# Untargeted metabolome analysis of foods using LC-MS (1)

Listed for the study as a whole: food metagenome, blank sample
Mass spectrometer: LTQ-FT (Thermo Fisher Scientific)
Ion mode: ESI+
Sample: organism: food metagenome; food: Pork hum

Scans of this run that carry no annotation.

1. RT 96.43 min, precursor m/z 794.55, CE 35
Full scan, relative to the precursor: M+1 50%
277.1378 (I=31); 351.1018 (I=13); 423.2224 (I=9); 435.4228 (I=15);
449.1827 (I=22); 451.5170 (I=35); 505.3384 (I=31); 519.1417 (I=28);
525.2910 (I=18); 545.3745 (I=87); 561.0831 (I=24); 609.6253 (I=10);
627.4282 (I=100); 635.1286 (I=21); 639.7241 (I=31); 645.3668 (I=24);
651.5294 (I=10); 652.8405 (I=34); 656.2674 (I=20); 721.6695 (I=31);
733.0566 (I=42); 733.9901 (I=37); 745.3467 (I=18); 747.4626 (I=12);
750.5505 (I=58); 766.2025 (I=38); 776.0159 (I=60); 776.7014 (I=64)

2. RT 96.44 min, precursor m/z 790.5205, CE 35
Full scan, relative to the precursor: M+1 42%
404.2035 (I=5); 464.1962 (I=11); 471.2528 (I=14); 479.4306 (I=6);
533.5948 (I=5); 545.4387 (I=7); 548.3943 (I=5); 612.5475 (I=7);
616.0923 (I=9); 631.6857 (I=8); 634.3651 (I=22); 643.8755 (I=5);
649.0433 (I=11); 651.7560 (I=8); 655.4610 (I=41); 656.6297 (I=19);
674.4861 (I=36); 731.2514 (I=35); 748.1248 (I=9); 749.0621 (I=7);
749.7110 (I=5); 754.7034 (I=10); 755.9780 (I=43); 756.6663 (I=28);
760.5959 (I=5); 773.3850 (I=39); 774.5151 (I=100)

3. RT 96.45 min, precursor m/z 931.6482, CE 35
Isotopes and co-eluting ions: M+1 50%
274.2677 (I=7); 375.3314 (I=5); 448.5443 (I=22); 466.4650 (I=100);
659.3388 (I=15); 679.4486 (I=11); 702.5709 (I=6); 869.7734 (I=8);
897.7932 (I=7); 915.8856 (I=4)

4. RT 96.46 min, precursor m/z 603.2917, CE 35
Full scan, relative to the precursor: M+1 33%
245.1406 (I=7); 259.1870 (I=5); 269.2885 (I=48); 287.3117 (I=32);
317.2261 (I=9); 335.1409 (I=5); 343.2141 (I=5); 353.3874 (I=6);
361.3514 (I=100); 441.4232 (I=7); 472.1988 (I=4); 585.3159 (I=47)

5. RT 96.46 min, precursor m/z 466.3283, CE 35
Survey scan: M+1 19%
424.2392 (I=5); 425.3520 (I=19); 448.4052 (I=6); 450.2384 (I=100);
451.2152 (I=6)

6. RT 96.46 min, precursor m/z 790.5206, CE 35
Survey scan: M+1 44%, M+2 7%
235.2786 (I=7); 253.0316 (I=14); 526.9211 (I=5); 633.2976 (I=67);
634.7350 (I=7); 656.7601 (I=24); 672.3098 (I=4); 674.1746 (I=11);
731.6850 (I=23); 737.4353 (I=12); 746.2935 (I=6); 749.4973 (I=7);
755.1345 (I=21); 756.5822 (I=23); 773.1447 (I=17); 774.2931 (I=100);
774.9175 (I=23)

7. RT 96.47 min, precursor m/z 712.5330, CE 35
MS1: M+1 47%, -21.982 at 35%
265.2551 (I=22); 351.3948 (I=15); 353.2935 (I=18); 383.4666 (I=10);
419.7081 (I=6); 447.3254 (I=11); 459.4598 (I=10); 487.3634 (I=9);
499.4603 (I=7); 505.4422 (I=60); 523.2366 (I=18); 527.3744 (I=33);
545.5533 (I=83); 549.2061 (I=9); 559.4975 (I=7); 609.6481 (I=30);
627.5153 (I=53); 641.2127 (I=10); 645.2914 (I=100); 652.5378 (I=9);
659.9404 (I=9); 670.0196 (I=10); 676.4458 (I=10); 677.7940 (I=11);
681.0972 (I=15); 693.7963 (I=19); 694.4611 (I=8); 695.4384 (I=9)

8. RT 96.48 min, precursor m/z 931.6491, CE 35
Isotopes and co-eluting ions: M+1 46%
423.9212 (I=27); 448.2838 (I=34); 466.3361 (I=67); 829.3951 (I=100);
873.1924 (I=58)

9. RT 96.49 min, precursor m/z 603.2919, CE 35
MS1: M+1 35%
241.0529 (I=5); 252.2500 (I=8); 287.2795 (I=51); 317.0173 (I=22);
335.1735 (I=4); 361.3521 (I=100); 433.1013 (I=4); 441.2742 (I=18);
451.6619 (I=5); 467.0663 (I=4); 535.6341 (I=10); 553.2170 (I=11);
556.5093 (I=6); 581.5433 (I=7); 585.4572 (I=66)

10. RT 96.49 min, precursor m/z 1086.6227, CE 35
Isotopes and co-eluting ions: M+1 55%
1011.8577 (I=100); 1067.9810 (I=69)

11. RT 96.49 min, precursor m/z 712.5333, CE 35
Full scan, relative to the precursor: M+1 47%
399.3041 (I=19); 487.4000 (I=31); 505.3477 (I=29); 545.4575 (I=58);
552.4438 (I=24); 610.0167 (I=100); 627.6260 (I=99); 644.6070 (I=62);
645.8044 (I=67); 667.4530 (I=14); 670.0617 (I=10)

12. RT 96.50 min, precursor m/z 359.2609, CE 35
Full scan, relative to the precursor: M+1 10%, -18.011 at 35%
247.1811 (I=5); 251.2121 (I=28); 265.2048 (I=15); 340.7210 (I=6);
341.3663 (I=100)

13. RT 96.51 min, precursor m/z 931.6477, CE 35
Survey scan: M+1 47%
387.3239 (I=26); 695.1301 (I=100); 824.8898 (I=31); 833.1417 (I=51)

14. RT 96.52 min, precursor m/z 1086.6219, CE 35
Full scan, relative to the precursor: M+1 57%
563.5725 (I=16); 573.3213 (I=43); 773.4848 (I=100); 804.3175 (I=61);
826.3790 (I=33); 892.6979 (I=53); 965.2786 (I=78); 972.1438 (I=31);
1067.5797 (I=99)

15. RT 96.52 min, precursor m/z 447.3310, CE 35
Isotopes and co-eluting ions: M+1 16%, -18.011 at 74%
239.2554 (I=4); 281.2061 (I=5); 291.3057 (I=12); 334.9898 (I=5);
346.7146 (I=5); 358.0772 (I=5); 362.8145 (I=9); 377.1574 (I=7);
397.3246 (I=8); 411.3253 (I=27); 428.8945 (I=100); 430.0224 (I=25);
431.1048 (I=32)

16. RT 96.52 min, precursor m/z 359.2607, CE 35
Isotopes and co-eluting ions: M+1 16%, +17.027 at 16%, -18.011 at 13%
211.2381 (I=5); 251.2701 (I=32); 252.7729 (I=6); 265.1938 (I=5);
341.3047 (I=100)

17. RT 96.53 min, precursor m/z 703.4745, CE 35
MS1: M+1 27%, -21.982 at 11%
309.1871 (I=10); 313.6791 (I=9); 317.2635 (I=16); 334.2584 (I=16);
335.4077 (I=12); 347.1841 (I=13); 353.3452 (I=45); 354.2473 (I=52);
369.4225 (I=12); 373.2884 (I=18); 374.4016 (I=55); 391.1519 (I=23);
393.4459 (I=14); 407.4346 (I=14); 408.3418 (I=17); 410.4818 (I=33);
427.3578 (I=17); 548.4986 (I=9); 601.2925 (I=18); 603.8810 (I=12);
605.6430 (I=10); 617.7546 (I=11); 618.5029 (I=9); 627.0279 (I=16);
631.3400 (I=18); 686.7835 (I=35); 687.6201 (I=100); 688.5634 (I=10)

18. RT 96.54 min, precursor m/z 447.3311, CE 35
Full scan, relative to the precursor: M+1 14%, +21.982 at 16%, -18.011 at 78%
156.8451 (I=8); 259.2362 (I=7); 273.2028 (I=7); 347.3372 (I=6);
391.3158 (I=21); 411.4302 (I=17); 416.9823 (I=19); 419.2917 (I=17);
429.1851 (I=100); 430.1017 (I=20); 430.9295 (I=9)

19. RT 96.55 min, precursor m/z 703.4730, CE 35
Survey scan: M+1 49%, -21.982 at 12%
297.1086 (I=7); 314.9713 (I=7); 317.3595 (I=16); 337.1498 (I=27);
351.0886 (I=30); 353.3821 (I=100); 354.4040 (I=12); 373.2893 (I=51);
403.0189 (I=16); 405.4964 (I=8); 408.1373 (I=13); 409.4432 (I=90);
469.8035 (I=9); 472.4030 (I=7); 499.3631 (I=12); 525.6815 (I=16);
545.5241 (I=89); 546.5667 (I=42); 592.3076 (I=10); 603.4818 (I=26);
616.5422 (I=23); 617.6771 (I=18); 627.8242 (I=9); 631.9537 (I=8);
673.7172 (I=21); 685.5046 (I=6); 686.3537 (I=23); 687.5911 (I=55)

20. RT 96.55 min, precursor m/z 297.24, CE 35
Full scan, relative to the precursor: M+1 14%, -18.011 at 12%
197.2077 (I=5); 239.2032 (I=10); 279.1261 (I=100)

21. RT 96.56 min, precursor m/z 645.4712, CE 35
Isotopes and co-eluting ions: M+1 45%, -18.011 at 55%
277.2075 (I=5); 291.0955 (I=4); 299.2956 (I=4); 339.0847 (I=15);
351.4283 (I=15); 357.4084 (I=5); 464.2353 (I=8); 465.4415 (I=5);
541.6319 (I=6); 566.0742 (I=5); 577.5253 (I=7); 599.4611 (I=7);
601.2137 (I=5); 609.4109 (I=28); 627.5432 (I=100); 628.5463 (I=11)

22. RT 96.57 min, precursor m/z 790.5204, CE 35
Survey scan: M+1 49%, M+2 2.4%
531.4429 (I=6); 613.5601 (I=19); 614.4483 (I=10); 631.5165 (I=10);
632.2508 (I=20); 654.4722 (I=64); 672.2865 (I=29); 754.4171 (I=68);
772.4521 (I=100)

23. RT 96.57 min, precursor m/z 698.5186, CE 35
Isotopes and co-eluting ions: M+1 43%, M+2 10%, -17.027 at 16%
331.9893 (I=31); 386.4280 (I=25); 443.6784 (I=36); 531.4531 (I=23);
545.7706 (I=26); 555.0296 (I=9); 592.5729 (I=9); 611.5651 (I=8);
615.5458 (I=6); 618.2077 (I=32); 629.4754 (I=9); 638.5214 (I=42);
645.3889 (I=100); 649.2251 (I=14); 652.5317 (I=19); 654.6782 (I=8);
667.4216 (I=25); 680.9474 (I=87); 682.1023 (I=10)

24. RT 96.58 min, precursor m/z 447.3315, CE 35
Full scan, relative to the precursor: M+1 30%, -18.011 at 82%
136.9066 (I=6); 138.9414 (I=10); 158.9819 (I=17); 159.8649 (I=6);
194.0453 (I=8); 199.0226 (I=18); 215.1689 (I=10); 221.1628 (I=11);
243.1064 (I=10); 270.1054 (I=8); 293.3477 (I=32); 295.3507 (I=9);
312.2092 (I=23); 331.3910 (I=8); 333.3923 (I=14); 355.3373 (I=16);
361.3012 (I=13); 362.9764 (I=28); 371.8862 (I=20); 382.4608 (I=13);
393.4094 (I=51); 403.4715 (I=5); 408.7590 (I=16); 411.3257 (I=36);
417.2950 (I=12); 429.1424 (I=100); 430.9836 (I=38); 431.9156 (I=24)

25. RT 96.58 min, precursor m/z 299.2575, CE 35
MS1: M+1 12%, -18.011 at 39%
281.1749 (I=100)

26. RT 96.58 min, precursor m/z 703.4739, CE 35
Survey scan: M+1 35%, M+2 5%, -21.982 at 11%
317.2218 (I=53); 338.1811 (I=44); 352.4355 (I=14); 353.2022 (I=100);
354.0092 (I=16); 373.2960 (I=27); 374.1378 (I=10); 389.3962 (I=16);
390.4707 (I=28); 391.2709 (I=13); 410.4713 (I=33); 515.7303 (I=18);
545.4166 (I=46); 546.4026 (I=26); 547.5664 (I=32); 576.1691 (I=11);
577.2493 (I=21); 589.5954 (I=31); 591.8802 (I=25); 603.5788 (I=92);
605.5139 (I=12); 617.6254 (I=46); 641.9213 (I=20); 644.6951 (I=10);
667.6183 (I=22); 685.7601 (I=60); 686.5312 (I=25); 687.6399 (I=37)

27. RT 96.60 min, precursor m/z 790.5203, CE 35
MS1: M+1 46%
531.5712 (I=8); 613.6429 (I=15); 614.5115 (I=5); 631.3987 (I=12);
632.3593 (I=20); 654.5102 (I=49); 672.3675 (I=29); 736.4225 (I=13);
754.3392 (I=46); 772.3773 (I=100)

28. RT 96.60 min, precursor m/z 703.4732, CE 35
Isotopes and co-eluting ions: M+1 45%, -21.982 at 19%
317.0405 (I=7); 337.2001 (I=23); 351.2388 (I=31); 359.2205 (I=20);
373.3324 (I=24); 389.2294 (I=21); 407.0969 (I=21); 409.3499 (I=41);
410.7457 (I=19); 459.4199 (I=5); 545.7037 (I=100); 546.4699 (I=18);
554.2052 (I=23); 588.6746 (I=15); 597.5323 (I=6); 603.3230 (I=24);
604.5209 (I=41); 674.4380 (I=7); 684.5470 (I=14); 685.6177 (I=25)

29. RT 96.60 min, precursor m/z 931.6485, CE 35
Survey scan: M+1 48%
318.3256 (I=18); 423.3964 (I=12); 449.8135 (I=28); 466.2559 (I=100);
467.3471 (I=12); 586.4271 (I=10); 619.3674 (I=10); 620.2670 (I=9);
638.2001 (I=7); 644.1962 (I=22); 779.6854 (I=19); 785.4947 (I=6);
834.1363 (I=48); 888.8453 (I=14)

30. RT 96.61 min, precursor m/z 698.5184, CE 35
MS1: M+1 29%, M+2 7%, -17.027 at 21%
387.6685 (I=14); 389.4471 (I=28); 427.3064 (I=19); 432.4431 (I=17);
444.7030 (I=12); 461.1553 (I=11); 469.8712 (I=12); 479.2238 (I=12);
487.4437 (I=13); 501.0342 (I=26); 517.5233 (I=20); 523.4042 (I=33);
527.3058 (I=10); 533.5020 (I=34); 565.4313 (I=19); 571.5587 (I=11);
577.1733 (I=23); 593.5847 (I=12); 598.3198 (I=11); 613.8611 (I=44);
639.5790 (I=14); 641.4787 (I=9); 644.4778 (I=25); 663.0199 (I=48);
674.9297 (I=34); 679.8281 (I=100); 680.8063 (I=42); 681.6970 (I=13)

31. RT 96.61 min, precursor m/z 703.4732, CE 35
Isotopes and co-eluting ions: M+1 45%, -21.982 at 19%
317.3651 (I=23); 335.2609 (I=6); 350.8893 (I=20); 353.2853 (I=100);
354.2269 (I=11); 373.3992 (I=32); 375.2550 (I=5); 393.3451 (I=10);
407.3976 (I=22); 408.8901 (I=12); 410.4694 (I=10); 545.4659 (I=55);
546.7740 (I=20); 555.1962 (I=9); 575.3289 (I=7); 587.2659 (I=12);
592.6539 (I=6); 595.4999 (I=5); 603.6031 (I=25); 604.6379 (I=12);
617.6094 (I=26); 649.4594 (I=12); 663.4432 (I=7); 667.6705 (I=19);
685.0713 (I=5); 685.7411 (I=15); 686.5422 (I=26); 687.4847 (I=8)

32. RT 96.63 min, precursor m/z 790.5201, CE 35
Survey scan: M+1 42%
531.6234 (I=11); 613.5766 (I=13); 614.5406 (I=14); 631.4553 (I=29);
632.3087 (I=21); 654.5370 (I=78); 672.3166 (I=31); 736.5353 (I=11);
754.3724 (I=75); 772.3956 (I=100)

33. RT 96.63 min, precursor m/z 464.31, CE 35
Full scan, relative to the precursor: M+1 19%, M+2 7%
292.3480 (I=5); 446.3615 (I=100)

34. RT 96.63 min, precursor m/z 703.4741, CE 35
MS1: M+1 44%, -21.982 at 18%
223.2071 (I=7); 316.0272 (I=6); 335.1817 (I=6); 351.2148 (I=47);
353.3890 (I=63); 361.2939 (I=11); 373.2939 (I=45); 389.1569 (I=33);
391.3122 (I=13); 409.3966 (I=100); 421.3939 (I=7); 477.5707 (I=10);
481.5181 (I=15); 531.4316 (I=6); 545.2757 (I=7); 545.8951 (I=7);
554.5315 (I=8); 585.7164 (I=8); 589.6011 (I=4); 603.5510 (I=52);
604.8631 (I=16); 617.3915 (I=15); 623.3124 (I=24); 643.7742 (I=8);
673.6165 (I=19); 685.5735 (I=83)

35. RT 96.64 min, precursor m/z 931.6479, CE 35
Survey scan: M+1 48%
255.0651 (I=5); 285.1416 (I=7); 342.4077 (I=9); 423.2944 (I=14);
448.2386 (I=12); 466.2660 (I=100); 467.1420 (I=28); 535.4562 (I=16);
580.2714 (I=5); 621.2009 (I=4); 632.5141 (I=8); 713.4808 (I=8);
752.2038 (I=22); 767.2066 (I=8); 815.5811 (I=48); 820.5511 (I=10);
846.2458 (I=15); 852.2562 (I=18); 871.6470 (I=18); 886.5932 (I=19);
896.7565 (I=15); 897.5097 (I=12); 914.7339 (I=34)

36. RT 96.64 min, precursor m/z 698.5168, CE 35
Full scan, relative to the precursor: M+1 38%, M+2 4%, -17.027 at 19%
228.7852 (I=100); 335.9208 (I=10); 392.4153 (I=47); 426.3446 (I=21);
430.3813 (I=55); 438.8519 (I=44); 505.3995 (I=36); 545.7769 (I=24);
583.5438 (I=45); 606.0757 (I=19); 608.7720 (I=15); 627.8713 (I=30);
645.2686 (I=81); 649.6273 (I=8); 652.1418 (I=30); 680.1850 (I=61);
680.9400 (I=18); 681.7999 (I=40); 689.0167 (I=52)

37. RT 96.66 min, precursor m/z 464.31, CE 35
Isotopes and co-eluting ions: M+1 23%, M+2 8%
446.3510 (I=100)

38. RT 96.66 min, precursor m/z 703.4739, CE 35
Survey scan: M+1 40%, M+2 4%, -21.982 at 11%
351.3457 (I=36); 353.3241 (I=88); 373.4258 (I=37); 389.3225 (I=5);
391.4819 (I=15); 393.2473 (I=6); 394.1449 (I=8); 407.2899 (I=27);
409.4082 (I=100); 410.4183 (I=20); 529.6835 (I=5); 542.3397 (I=8);
545.5457 (I=28); 546.5941 (I=8); 597.5405 (I=5); 602.3748 (I=5);
603.6442 (I=56); 604.6955 (I=5); 615.2703 (I=8); 616.4808 (I=7);
617.5251 (I=18); 633.6001 (I=6); 642.6651 (I=8); 647.6745 (I=4);
675.4203 (I=6); 684.1719 (I=10); 685.4592 (I=64); 686.4838 (I=19)

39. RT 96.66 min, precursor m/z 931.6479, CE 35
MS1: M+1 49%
466.3683 (I=100); 467.5661 (I=61); 530.4105 (I=74); 681.6275 (I=36);
825.5956 (I=26)

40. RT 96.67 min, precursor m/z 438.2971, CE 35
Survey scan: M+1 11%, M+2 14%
284.3553 (I=21); 395.0753 (I=4); 420.3988 (I=100)

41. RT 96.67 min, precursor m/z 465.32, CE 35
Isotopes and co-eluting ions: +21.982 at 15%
310.3435 (I=15); 446.3308 (I=54); 447.3253 (I=100)

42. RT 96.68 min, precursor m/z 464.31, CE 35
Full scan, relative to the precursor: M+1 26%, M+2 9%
310.3530 (I=32); 446.3466 (I=100)

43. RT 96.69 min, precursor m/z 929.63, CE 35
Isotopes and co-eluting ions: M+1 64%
367.0540 (I=7); 391.4451 (I=13); 440.9917 (I=4); 464.8047 (I=8);
466.3204 (I=100); 475.2900 (I=14); 725.0112 (I=13)

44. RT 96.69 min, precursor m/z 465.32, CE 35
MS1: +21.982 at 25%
310.3840 (I=15); 311.3768 (I=23); 446.3549 (I=50); 447.4684 (I=100)

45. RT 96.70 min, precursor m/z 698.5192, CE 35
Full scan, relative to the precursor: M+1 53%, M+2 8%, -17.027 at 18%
270.0650 (I=17); 277.3099 (I=19); 369.1811 (I=20); 377.4391 (I=8);
389.7140 (I=23); 399.1367 (I=38); 428.1659 (I=18); 430.3650 (I=31);
443.6605 (I=16); 478.3160 (I=14); 481.2848 (I=11); 507.5701 (I=8);
515.1428 (I=31); 521.6990 (I=8); 537.3021 (I=24); 543.1506 (I=24);
546.3436 (I=10); 582.8855 (I=19); 601.4590 (I=40); 631.7565 (I=28);
635.2045 (I=6); 645.6339 (I=11); 646.5103 (I=24); 653.5609 (I=25);
662.8359 (I=40); 669.3524 (I=24); 681.3624 (I=100); 682.4137 (I=17)

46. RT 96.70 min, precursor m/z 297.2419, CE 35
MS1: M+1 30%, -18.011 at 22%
138.9145 (I=6); 197.0322 (I=7); 239.0887 (I=15); 279.1509 (I=100)

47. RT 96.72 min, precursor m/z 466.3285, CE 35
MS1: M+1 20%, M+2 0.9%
423.1812 (I=27); 448.3581 (I=100)

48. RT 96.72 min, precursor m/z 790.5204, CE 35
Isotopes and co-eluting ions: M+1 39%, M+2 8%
614.3906 (I=12); 615.4928 (I=14); 631.6159 (I=16); 632.4968 (I=23);
633.4337 (I=17); 654.5701 (I=34); 655.6052 (I=46); 672.2642 (I=24);
673.4026 (I=36); 737.2441 (I=12); 754.4907 (I=29); 755.4673 (I=68);
772.2751 (I=24); 773.3890 (I=100)

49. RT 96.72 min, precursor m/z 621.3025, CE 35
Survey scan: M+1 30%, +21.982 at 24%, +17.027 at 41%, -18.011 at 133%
221.0725 (I=9); 223.1077 (I=7); 261.1820 (I=6); 319.3270 (I=7);
330.3741 (I=7); 333.2634 (I=5); 343.6509 (I=7); 361.2169 (I=20);
378.3848 (I=8); 430.3685 (I=13); 449.2388 (I=15); 533.3061 (I=15);
560.3157 (I=8); 562.5925 (I=20); 563.3532 (I=23); 565.3476 (I=9);
571.2795 (I=12); 585.2058 (I=14); 602.3448 (I=14); 603.1655 (I=100);
603.7759 (I=36)

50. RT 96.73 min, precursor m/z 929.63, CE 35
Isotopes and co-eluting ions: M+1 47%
459.8959 (I=18); 466.2621 (I=12); 563.4467 (I=100)

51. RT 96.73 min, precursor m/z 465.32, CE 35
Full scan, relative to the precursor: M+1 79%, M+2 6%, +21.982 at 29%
310.3683 (I=10); 447.3347 (I=100)
